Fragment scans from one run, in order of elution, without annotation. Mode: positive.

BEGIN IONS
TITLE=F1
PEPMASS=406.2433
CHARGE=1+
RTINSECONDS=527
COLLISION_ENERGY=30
372.3845 95
338.9506 100
226.7243 95
190.4850 94
89.8055 93
78.0548 95
74.6404 88
63.4302 94
END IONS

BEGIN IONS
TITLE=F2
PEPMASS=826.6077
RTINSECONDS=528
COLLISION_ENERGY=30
319.0637 5
184.0731 100
113.3756 5
END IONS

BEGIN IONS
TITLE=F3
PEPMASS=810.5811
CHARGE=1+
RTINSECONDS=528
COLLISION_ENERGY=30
795.1362 3
645.4890 4
631.4698 3
332.7978 2
187.0816 3
186.0778 24
185.0767 29
184.0731 100
146.9821 7
125.0002 3
101.1265 2
101.1187 3
86.0962 10
86.0905 2
END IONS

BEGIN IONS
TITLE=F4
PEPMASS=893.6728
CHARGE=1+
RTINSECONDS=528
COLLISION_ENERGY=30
870.1056 33
608.0851 28
596.5410 29
552.8231 26
184.0736 100
END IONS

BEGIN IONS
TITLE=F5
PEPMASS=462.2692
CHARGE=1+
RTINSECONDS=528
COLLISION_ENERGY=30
141.2854 94
120.3528 94
86.0983 97
62.2778 98
55.7441 100
END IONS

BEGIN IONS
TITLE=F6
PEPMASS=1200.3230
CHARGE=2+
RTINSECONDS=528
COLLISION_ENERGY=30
1103.5088 9
824.4500 9
815.5490 10
814.5320 20
792.5638 9
756.4612 11
755.4614 10
632.4739 12
631.4691 15
524.3141 15
490.7377 7
490.3336 8
378.8460 7
185.0772 7
184.0732 100
END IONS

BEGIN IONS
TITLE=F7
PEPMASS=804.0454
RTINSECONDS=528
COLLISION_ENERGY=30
756.4679 2
744.4689 3
632.4749 5
631.4653 8
621.4724 2
620.4746 10
524.3152 3
490.3329 2
233.9366 1
185.0768 2
184.0732 100
184.0424 2
146.9815 14
145.1021 1
125.0002 2
95.0850 1
86.0964 10
END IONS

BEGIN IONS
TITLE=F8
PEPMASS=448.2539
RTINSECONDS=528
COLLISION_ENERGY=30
195.5877 55
183.5666 59
174.2927 57
99.0898 54
88.1119 100
73.3567 59
65.1332 70
END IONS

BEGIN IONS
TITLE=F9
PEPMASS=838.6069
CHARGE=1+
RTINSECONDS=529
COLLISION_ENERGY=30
624.8801 7
184.0730 100
160.0669 7
END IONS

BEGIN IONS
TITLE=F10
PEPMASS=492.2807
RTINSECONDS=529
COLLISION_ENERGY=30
469.9279 92
448.0239 100
363.0417 89
324.9383 78
213.8390 90
END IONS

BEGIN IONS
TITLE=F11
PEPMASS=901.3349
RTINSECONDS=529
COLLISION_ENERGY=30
752.1965 94
485.2894 100
315.4826 86
106.1459 92
104.3037 90
END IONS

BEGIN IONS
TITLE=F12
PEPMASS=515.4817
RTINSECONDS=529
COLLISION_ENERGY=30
408.2975 97
375.1555 90
138.2675 100
64.8992 88
END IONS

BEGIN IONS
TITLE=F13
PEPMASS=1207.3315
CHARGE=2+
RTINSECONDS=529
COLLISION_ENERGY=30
982.9269 7
815.5344 10
792.5513 13
755.4552 10
632.4767 8
631.7774 8
631.4731 22
526.3329 7
524.3107 37
490.3294 20
263.9841 7
184.0732 100
END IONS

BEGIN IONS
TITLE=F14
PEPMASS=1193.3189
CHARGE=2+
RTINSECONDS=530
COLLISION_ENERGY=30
873.2358 16
560.7054 16
335.7947 19
184.0733 100
END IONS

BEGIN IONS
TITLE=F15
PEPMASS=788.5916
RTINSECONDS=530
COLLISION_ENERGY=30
788.5991 26
270.0659 27
232.0919 21
184.0738 100
144.1731 21
END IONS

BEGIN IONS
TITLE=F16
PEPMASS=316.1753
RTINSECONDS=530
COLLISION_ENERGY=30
249.8574 100
END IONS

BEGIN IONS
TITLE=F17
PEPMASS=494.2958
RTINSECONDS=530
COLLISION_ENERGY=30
477.8035 98
233.6216 92
216.7080 93
78.4476 100
70.7031 85
END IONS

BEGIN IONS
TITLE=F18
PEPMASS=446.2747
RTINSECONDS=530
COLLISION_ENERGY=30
165.4044 86
109.5861 86
92.3240 90
82.8900 100
79.0395 92
58.6351 90
END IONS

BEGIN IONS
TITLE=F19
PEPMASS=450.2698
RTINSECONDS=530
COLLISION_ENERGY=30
429.9250 83
260.5138 77
192.3804 100
157.6740 91
145.6033 87
138.7573 80
84.9563 70
65.5233 89
END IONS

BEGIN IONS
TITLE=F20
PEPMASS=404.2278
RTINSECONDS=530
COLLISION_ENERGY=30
274.8758 82
102.8149 86
97.7220 100
75.9833 87
66.3709 95
57.2059 83
55.7273 98
END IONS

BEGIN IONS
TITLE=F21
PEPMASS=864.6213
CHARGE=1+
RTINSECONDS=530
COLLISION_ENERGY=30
806.5682 6
726.2149 5
437.4472 4
437.2981 3
191.0162 4
184.0730 100
175.1780 4
END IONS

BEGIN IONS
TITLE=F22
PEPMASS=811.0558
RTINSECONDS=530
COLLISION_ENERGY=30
645.4850 6
632.4651 4
631.4788 4
526.3238 4
524.3144 9
490.3338 4
412.3590 3
381.8643 3
305.0897 3
187.0817 8
186.0774 20
185.0767 22
184.0732 100
146.9818 9
125.0006 3
117.8959 3
89.9631 3
86.0964 13
END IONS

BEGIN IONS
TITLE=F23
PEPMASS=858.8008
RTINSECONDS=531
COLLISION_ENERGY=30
285.1813 62
216.1218 60
202.1077 97
184.0737 100
166.1598 41
123.1170 79
102.0915 83
END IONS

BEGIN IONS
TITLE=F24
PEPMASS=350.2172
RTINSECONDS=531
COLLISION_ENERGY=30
297.1514 93
119.5451 100
111.6735 97
END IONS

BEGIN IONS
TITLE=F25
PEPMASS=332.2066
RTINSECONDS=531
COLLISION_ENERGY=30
136.0391 97
108.7764 89
101.0596 100
57.1857 99
50.7073 96
END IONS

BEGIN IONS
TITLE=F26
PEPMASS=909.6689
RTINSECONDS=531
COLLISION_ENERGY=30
792.5577 7
609.8948 4
524.3157 9
490.3307 6
412.0338 3
381.9522 4
301.0157 7
300.0157 8
276.0239 3
233.9362 4
184.0731 100
104.9606 4
END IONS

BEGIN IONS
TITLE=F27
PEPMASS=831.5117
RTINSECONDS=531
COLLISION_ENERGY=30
185.0765 8
184.0733 100
124.9996 3
END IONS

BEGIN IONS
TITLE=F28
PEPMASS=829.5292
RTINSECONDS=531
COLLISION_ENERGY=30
770.4776 3
769.4744 1
646.4889 9
645.4825 3
624.5025 2
184.0732 100
146.9817 9
124.9999 2
END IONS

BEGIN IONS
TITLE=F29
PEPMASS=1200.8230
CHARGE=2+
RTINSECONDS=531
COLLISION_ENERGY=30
1250.4408 7
815.5408 12
814.5384 12
793.5487 8
755.4622 13
725.4293 7
632.4720 16
631.4736 21
525.3224 9
524.3106 16
185.3187 8
185.0752 7
184.0732 100
END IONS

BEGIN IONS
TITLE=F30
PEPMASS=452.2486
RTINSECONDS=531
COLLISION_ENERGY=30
443.0611 79
133.0859 100
93.7617 72
56.8652 73
END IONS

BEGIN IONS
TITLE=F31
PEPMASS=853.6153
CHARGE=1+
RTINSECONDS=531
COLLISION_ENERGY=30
671.4991 15
670.4893 11
611.3732 8
534.6623 8
184.0731 100
160.0780 9
146.9819 12
138.9480 8
END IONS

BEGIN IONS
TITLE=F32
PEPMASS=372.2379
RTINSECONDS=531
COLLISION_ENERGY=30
131.7162 89
129.7571 85
104.5063 94
103.5446 87
100.2979 84
86.1046 92
79.2182 93
76.5753 80
75.0623 100
72.9817 86
62.4935 87
END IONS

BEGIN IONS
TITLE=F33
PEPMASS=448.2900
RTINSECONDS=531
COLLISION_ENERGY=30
346.4545 100
73.3151 100
71.0677 95
69.2256 98
65.9593 97
63.3008 87
END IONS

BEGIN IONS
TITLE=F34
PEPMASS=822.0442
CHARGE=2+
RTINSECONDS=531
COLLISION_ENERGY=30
1079.3943 9
780.6649 10
631.4683 12
566.4849 9
524.3173 24
491.3220 9
490.3271 11
186.0783 29
185.0769 30
184.1992 10
184.0733 100
END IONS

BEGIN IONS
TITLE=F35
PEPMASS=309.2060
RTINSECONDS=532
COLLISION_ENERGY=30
253.3431 94
149.6956 100
148.9256 85
135.6820 77
108.3867 77
105.9809 80
103.8986 73
END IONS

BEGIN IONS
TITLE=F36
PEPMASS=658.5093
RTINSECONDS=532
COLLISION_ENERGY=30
184.0740 53
133.0859 84
94.6165 43
89.0598 100
70.8689 43
END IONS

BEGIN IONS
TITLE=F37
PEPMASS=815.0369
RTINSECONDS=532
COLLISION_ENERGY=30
756.4651 13
755.4617 28
632.4731 40
631.4694 100
610.4929 4
609.4890 10
487.2198 4
453.2398 2
326.2763 1
325.2740 8
184.0733 8
147.9850 1
146.9816 66
145.1016 1
135.1167 2
121.1013 2
119.0855 1
117.0699 1
109.1013 1
97.1009 1
95.0852 3
93.0695 1
91.0541 1
86.0963 23
END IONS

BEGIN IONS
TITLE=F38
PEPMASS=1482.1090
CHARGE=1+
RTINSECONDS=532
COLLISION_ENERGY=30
792.5444 2
594.9976 2
586.2006 2
385.8166 2
300.2620 2
198.0885 2
185.0771 7
184.0731 100
END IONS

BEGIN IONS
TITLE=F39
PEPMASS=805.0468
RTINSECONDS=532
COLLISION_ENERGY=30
632.4744 2
631.4748 2
621.4854 2
185.0765 6
184.0732 100
146.9823 2
124.9994 2
86.0966 7
END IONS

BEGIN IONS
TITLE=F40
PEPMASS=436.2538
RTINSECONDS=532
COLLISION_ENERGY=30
425.8894 84
369.3715 100
111.6071 89
61.4559 82
54.7381 88
52.4238 84
END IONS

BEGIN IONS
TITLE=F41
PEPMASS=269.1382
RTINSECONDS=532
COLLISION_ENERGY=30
249.1288 75
242.0597 75
207.9024 66
199.8076 80
197.8281 75
192.1204 70
186.7966 83
181.1366 68
174.8868 77
164.8209 71
131.8430 86
118.9403 70
118.0400 100
111.0998 75
106.9480 72
106.0319 69
106.0012 93
89.0690 89
85.0438 69
84.0584 65
77.9776 64
75.9491 80
75.0475 65
66.8874 67
64.9380 71
53.0658 82
52.9456 73
50.0001 79
END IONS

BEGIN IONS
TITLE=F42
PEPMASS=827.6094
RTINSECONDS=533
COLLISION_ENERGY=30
769.4832 18
645.4865 69
623.5034 11
184.0730 100
146.9817 56
END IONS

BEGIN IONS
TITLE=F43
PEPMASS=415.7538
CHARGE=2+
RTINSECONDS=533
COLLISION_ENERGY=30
490.3268 60
341.1798 100
258.1065 35
252.3690 40
233.2956 42
204.2510 42
119.0855 73
90.8848 37
END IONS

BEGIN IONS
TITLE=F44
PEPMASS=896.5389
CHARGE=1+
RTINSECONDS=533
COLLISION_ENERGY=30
814.5342 59
755.4545 66
631.4719 100
458.3832 28
339.6801 26
184.0733 59
146.9819 75
END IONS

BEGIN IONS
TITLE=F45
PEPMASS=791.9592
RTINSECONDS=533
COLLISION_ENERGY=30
184.0732 100
124.9996 1
86.0962 3
END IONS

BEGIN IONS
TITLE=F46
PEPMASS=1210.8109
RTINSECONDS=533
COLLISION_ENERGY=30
979.7598 9
815.5384 20
814.5388 31
756.4595 19
755.4592 42
632.4679 44
631.4683 100
146.9815 42
END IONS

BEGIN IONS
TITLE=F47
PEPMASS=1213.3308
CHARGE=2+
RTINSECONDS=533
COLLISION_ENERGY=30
2265.0732 45
2149.0481 40
1371.3995 36
877.0361 41
618.6393 47
428.6378 35
184.0738 100
178.1875 36
END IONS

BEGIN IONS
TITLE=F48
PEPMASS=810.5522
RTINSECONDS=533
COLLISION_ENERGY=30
576.5430 4
534.8005 4
484.5224 4
453.0427 4
231.9431 4
186.0788 14
185.0771 29
184.0730 100
146.9809 6
86.0966 12
END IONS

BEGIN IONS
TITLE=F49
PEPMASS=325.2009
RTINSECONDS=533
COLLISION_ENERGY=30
284.4173 89
163.9848 85
113.9636 80
97.3800 96
91.8956 85
69.8533 100
END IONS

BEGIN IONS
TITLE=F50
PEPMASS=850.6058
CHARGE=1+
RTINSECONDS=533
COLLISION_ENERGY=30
792.5509 7
185.0759 1
184.0731 100
124.9997 1
END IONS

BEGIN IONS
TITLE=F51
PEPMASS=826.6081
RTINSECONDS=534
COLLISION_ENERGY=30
768.5579 5
487.8166 5
282.0033 4
184.0730 100
124.9466 3
END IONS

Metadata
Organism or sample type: Caenorhabditis elegans
Mass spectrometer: Thermo Orbitrap ID-X Tribrid
Run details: time: day 1 adult; material: whole worms (day 1 adults); medium: NGM plates with OP50, 51 mM NaCl; genotype: osm-8(dr170) ptr-23(dr180) double mutant; method: positive mode lipidomics, C18; sample source: C.Elegans tissue
Study: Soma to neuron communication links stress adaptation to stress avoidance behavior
